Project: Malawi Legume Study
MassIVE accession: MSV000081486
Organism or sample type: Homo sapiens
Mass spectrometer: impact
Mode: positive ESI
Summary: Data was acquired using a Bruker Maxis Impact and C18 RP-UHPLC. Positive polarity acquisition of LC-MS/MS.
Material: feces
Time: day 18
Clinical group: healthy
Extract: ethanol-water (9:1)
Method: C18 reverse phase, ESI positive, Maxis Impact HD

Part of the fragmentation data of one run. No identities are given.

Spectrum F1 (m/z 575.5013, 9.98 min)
135.041 / 6, 185.137 / 9, 220.144 / 8, 226.950 / 14, 251.257 / 6, 284.905 / 10, 314.251 / 6, 337.008 / 10, 347.293 / 8, 358.963 / 6, 389.005 / 6, 406.364 / 8, 434.115 / 6, 470.322 / 9, 534.046 / 7, 559.505 / 6, 572.375 / 6, 572.446 / 6, 573.211 / 5, 573.273 / 6, 573.368 / 20, 573.442 / 8, 573.490 / 19, 575.498 / 100

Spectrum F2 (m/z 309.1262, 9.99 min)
136.080 / 82, 140.974 / 79, 158.114 / 100, 210.094 / 65, 224.106 / 53, 266.132 / 62, 307.147 / 56, 307.177 / 53

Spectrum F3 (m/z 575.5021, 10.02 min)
117.941 / 10, 147.034 / 5, 191.154 / 7, 263.192 / 4, 276.114 / 6, 298.349 / 6, 300.155 / 7, 303.044 / 5, 312.301 / 7, 336.982 / 7, 347.291 / 4, 355.197 / 6, 384.140 / 5, 393.189 / 6, 395.107 / 6, 425.130 / 5, 462.247 / 7, 469.323 / 4, 497.358 / 6, 505.323 / 5, 526.895 / 8, 529.363 / 6, 558.514 / 6, 573.339 / 9, 573.494 / 6, 575.505 / 100

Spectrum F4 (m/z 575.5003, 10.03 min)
90.979 / 9, 125.095 / 8, 171.104 / 10, 337.235 / 6, 338.921 / 5, 347.281 / 6, 348.291 / 5, 352.227 / 6, 442.196 / 5, 527.447 / 5, 551.008 / 6, 572.365 / 5, 573.246 / 6, 573.572 / 6, 575.503 / 100

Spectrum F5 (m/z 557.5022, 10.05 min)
90.967 / 15, 121.107 / 11, 158.968 / 15, 221.198 / 14, 225.060 / 10, 226.952 / 14, 267.152 / 9, 300.285 / 12, 352.802 / 8, 386.860 / 12, 402.296 / 12, 418.985 / 10, 490.978 / 9, 491.119 / 9, 518.987 / 12, 536.556 / 9, 537.472 / 10, 554.236 / 9, 554.420 / 9, 554.853 / 12, 555.548 / 12, 557.508 / 100

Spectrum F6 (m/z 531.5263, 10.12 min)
90.976 / 3, 124.088 / 2, 158.965 / 6, 205.164 / 2, 223.205 / 1, 226.950 / 30, 228.980 / 1, 271.971 / 1, 272.978 / 2, 276.263 / 2, 294.939 / 1, 303.275 / 2, 317.293 / 3, 325.870 / 1, 331.317 / 4, 335.307 / 4, 336.309 / 2, 349.327 / 3, 362.921 / 4, 373.357 / 2, 394.956 / 3, 416.888 / 1, 428.122 / 2, 435.367 / 2, 444.977 / 1, 463.218 / 2, 464.199 / 2, 466.231 / 1, 513.516 / 23, 514.525 / 6, 515.525 / 4, 527.139 / 1, 528.502 / 2, 529.406 / 2, 529.892 / 2, 531.523 / 100

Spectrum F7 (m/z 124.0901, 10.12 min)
83.047 / 1, 107.061 / 3, 124.087 / 100

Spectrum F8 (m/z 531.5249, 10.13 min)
90.979 / 17, 135.090 / 9, 136.100 / 5, 158.963 / 7, 192.901 / 3, 203.154 / 3, 226.920 / 3, 226.950 / 66, 227.005 / 4, 227.959 / 4, 230.981 / 2, 248.830 / 4, 275.243 / 3, 317.292 / 12, 326.913 / 3, 326.985 / 3, 328.990 / 3, 331.311 / 6, 335.302 / 4, 336.304 / 4, 343.316 / 4, 349.329 / 5, 350.336 / 3, 365.169 / 3, 373.367 / 4, 390.119 / 6, 415.007 / 3, 465.010 / 3, 465.253 / 4, 511.381 / 3, 512.271 / 5, 513.515 / 56, 513.590 / 3, 514.520 / 20, 515.519 / 5, 531.526 / 100

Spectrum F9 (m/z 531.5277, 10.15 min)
90.978 / 15, 122.984 / 2, 137.133 / 2, 158.968 / 8, 163.119 / 4, 164.012 / 2, 179.152 / 2, 216.931 / 2, 219.184 / 2, 226.915 / 3, 226.950 / 43, 227.048 / 3, 227.956 / 4, 248.223 / 3, 276.251 / 2, 290.276 / 3, 294.943 / 2, 317.289 / 8, 318.254 / 2, 318.300 / 6, 331.317 / 7, 362.935 / 3, 365.126 / 3, 392.296 / 3, 446.413 / 3, 465.238 / 2, 480.138 / 4, 498.503 / 2, 505.826 / 2, 513.465 / 3, 513.516 / 47, 514.523 / 13, 515.525 / 3, 527.154 / 2, 528.468 / 2, 531.525 / 100

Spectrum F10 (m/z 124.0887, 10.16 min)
82.939 / 1, 83.063 / 3, 124.087 / 100

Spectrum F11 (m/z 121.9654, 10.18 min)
121.966 / 100, 122.071 / 6

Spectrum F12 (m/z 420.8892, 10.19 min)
91.981 / 54, 106.972 / 85, 120.985 / 69, 158.962 / 51, 209.009 / 59, 215.115 / 64, 216.925 / 72, 219.090 / 56, 219.927 / 41, 221.050 / 64, 226.953 / 77, 254.992 / 64, 283.052 / 64, 284.991 / 82, 321.110 / 72, 321.147 / 100, 378.986 / 77, 397.843 / 59, 412.695 / 41, 418.329 / 56, 418.419 / 44, 419.268 / 56, 419.297 / 62, 419.352 / 49

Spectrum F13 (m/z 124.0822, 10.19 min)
83.061 / 100, 109.088 / 54

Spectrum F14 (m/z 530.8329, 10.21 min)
90.978 / 60, 135.092 / 8, 158.965 / 77, 159.960 / 8, 161.107 / 6, 191.058 / 6, 200.928 / 7, 226.055 / 6, 226.950 / 100, 234.054 / 9, 261.235 / 9, 278.269 / 6, 291.050 / 7, 294.932 / 9, 300.904 / 10, 331.297 / 11, 335.308 / 7, 361.002 / 7, 362.032 / 7, 362.918 / 9, 373.261 / 8, 380.191 / 8, 398.156 / 7, 400.282 / 9, 413.380 / 7, 415.407 / 7, 415.800 / 6, 446.975 / 6, 451.113 / 8, 466.258 / 9, 491.525 / 7, 513.077 / 9, 513.513 / 47, 514.511 / 20, 515.524 / 8, 527.512 / 8

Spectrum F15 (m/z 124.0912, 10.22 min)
83.045 / 91, 107.058 / 100

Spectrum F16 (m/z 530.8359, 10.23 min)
90.978 / 9, 140.975 / 4, 158.967 / 22, 162.110 / 4, 162.995 / 5, 186.995 / 4, 190.979 / 4, 197.975 / 4, 200.948 / 3, 223.095 / 4, 226.907 / 4, 226.951 / 100, 227.953 / 9, 228.955 / 3, 268.942 / 5, 294.935 / 4, 295.126 / 4, 309.814 / 4, 326.947 / 4, 362.920 / 4, 399.178 / 3, 417.952 / 5, 428.288 / 5, 439.284 / 4, 460.930 / 3, 463.003 / 4, 464.989 / 6, 465.235 / 3, 479.242 / 4, 499.458 / 3, 511.489 / 4, 513.513 / 22, 514.519 / 5, 517.194 / 4, 527.532 / 3, 529.068 / 5

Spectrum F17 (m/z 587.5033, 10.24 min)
158.964 / 44, 177.012 / 21, 216.920 / 22, 226.945 / 32, 231.115 / 21, 262.230 / 32, 280.980 / 27, 282.279 / 24, 282.889 / 19, 305.231 / 31, 306.282 / 24, 327.002 / 34, 352.903 / 34, 387.988 / 32, 392.955 / 36, 399.991 / 36, 419.145 / 23, 437.982 / 21, 449.230 / 25, 450.961 / 38, 450.993 / 24, 471.011 / 20, 494.112 / 46, 521.287 / 22, 546.996 / 24, 560.095 / 40, 577.209 / 20, 580.708 / 24, 582.167 / 19, 584.059 / 20, 584.497 / 19, 584.580 / 43, 585.031 / 44, 585.293 / 20, 585.489 / 100

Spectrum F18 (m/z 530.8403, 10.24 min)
90.979 / 23, 101.072 / 5, 136.048 / 4, 158.962 / 15, 161.108 / 6, 162.995 / 6, 216.924 / 7, 226.860 / 5, 226.950 / 100, 227.951 / 14, 256.782 / 4, 256.952 / 5, 270.979 / 5, 312.985 / 5, 316.993 / 4, 317.296 / 5, 331.312 / 6, 345.320 / 5, 349.319 / 5, 350.324 / 5, 376.401 / 4, 376.968 / 4, 395.094 / 10, 405.981 / 5, 411.267 / 5, 461.996 / 5, 463.015 / 4, 513.315 / 9, 513.513 / 5

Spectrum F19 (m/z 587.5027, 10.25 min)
90.979 / 17, 148.982 / 20, 158.964 / 19, 216.894 / 14, 216.921 / 18, 226.943 / 14, 233.047 / 18, 247.126 / 15, 248.852 / 15, 256.113 / 14, 258.957 / 12, 275.108 / 14, 281.266 / 25, 295.153 / 22, 345.311 / 14, 354.938 / 12, 368.180 / 14, 374.307 / 16, 386.032 / 14, 386.942 / 22, 411.193 / 12, 417.218 / 17, 495.440 / 14, 517.017 / 15, 548.602 / 15, 551.933 / 14, 568.378 / 16, 572.528 / 14, 584.139 / 13, 584.420 / 14, 584.484 / 30, 584.592 / 20, 585.244 / 18, 585.502 / 26, 585.985 / 17, 587.499 / 100

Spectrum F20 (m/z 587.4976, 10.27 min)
90.964 / 5, 90.980 / 6, 158.963 / 6, 175.110 / 5, 216.916 / 12, 244.979 / 4, 252.882 / 7, 255.064 / 5, 286.987 / 6, 343.198 / 5, 380.924 / 5, 383.005 / 5, 444.982 / 5, 494.899 / 4, 498.967 / 7, 517.337 / 6, 518.997 / 10, 521.037 / 5, 522.958 / 4, 523.415 / 6, 540.981 / 5, 560.546 / 6, 561.026 / 5, 566.549 / 6, 572.592 / 6, 584.369 / 5, 584.468 / 7, 584.554 / 5, 584.582 / 5, 584.918 / 8, 585.278 / 5, 585.418 / 4, 585.458 / 6, 585.569 / 6, 587.502 / 100

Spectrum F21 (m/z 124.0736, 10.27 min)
83.063 / 100, 84.068 / 45, 107.060 / 60

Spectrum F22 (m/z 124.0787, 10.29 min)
83.062 / 100, 84.041 / 49, 104.960 / 61

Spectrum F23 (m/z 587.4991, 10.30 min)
90.975 / 5, 135.003 / 4, 144.005 / 6, 158.962 / 3, 175.950 / 3, 193.057 / 4, 197.144 / 3, 218.915 / 3, 226.957 / 5, 232.096 / 4, 240.219 / 3, 252.872 / 3, 286.130 / 4, 286.997 / 3, 316.975 / 3, 350.992 / 2, 352.894 / 3, 420.933 / 3, 449.200 / 3, 450.991 / 3, 455.222 / 3, 469.172 / 3, 474.497 / 3, 482.306 / 5, 515.535 / 3, 523.022 / 5, 528.404 / 3, 532.385 / 3, 543.352 / 4, 548.981 / 3, 584.393 / 7, 584.436 / 3, 585.482 / 6, 585.636 / 4, 585.929 / 3, 587.499 / 100

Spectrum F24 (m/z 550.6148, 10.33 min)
90.980 / 19, 140.978 / 17, 156.986 / 14, 162.987 / 17, 177.018 / 15, 184.118 / 12, 199.146 / 12, 206.153 / 14, 226.959 / 14, 240.296 / 19, 266.334 / 11, 296.341 / 12, 298.344 / 100, 299.340 / 22, 300.086 / 12, 300.301 / 14, 306.191 / 14, 309.323 / 15, 333.050 / 12, 349.025 / 12, 378.958 / 14, 383.003 / 11, 407.175 / 11, 411.148 / 11, 417.023 / 20, 427.224 / 21, 449.201 / 18, 482.954 / 16, 483.334 / 14, 488.407 / 14, 518.527 / 21, 546.926 / 12, 547.311 / 13, 547.410 / 20, 548.354 / 23, 548.560 / 26

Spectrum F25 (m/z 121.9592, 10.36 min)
103.947 / 100

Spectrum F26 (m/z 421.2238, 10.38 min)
90.969 / 37, 201.950 / 57, 203.035 / 40, 216.923 / 32, 222.056 / 32, 222.984 / 27, 226.929 / 27, 227.950 / 29, 284.950 / 29, 311.109 / 29, 321.144 / 100, 322.122 / 33, 354.837 / 30, 355.146 / 49, 419.250 / 32, 419.282 / 32

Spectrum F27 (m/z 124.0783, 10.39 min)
82.941 / 30, 83.063 / 100, 97.084 / 49, 107.059 / 35

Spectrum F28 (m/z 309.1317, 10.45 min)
106.952 / 9, 237.116 / 5, 247.101 / 7, 268.152 / 6, 278.122 / 9, 307.147 / 7, 309.132 / 100

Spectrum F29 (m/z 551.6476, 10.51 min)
175.070 / 42, 195.058 / 66, 210.083 / 100, 226.950 / 66, 235.144 / 61, 274.185 / 89, 283.261 / 42, 298.304 / 47, 298.344 / 100, 299.346 / 74, 300.366 / 45, 458.372 / 76, 467.306 / 84, 485.202 / 74, 511.292 / 53, 516.439 / 47, 520.644 / 53, 530.554 / 63, 534.807 / 53, 540.813 / 47, 548.616 / 53, 549.547 / 50
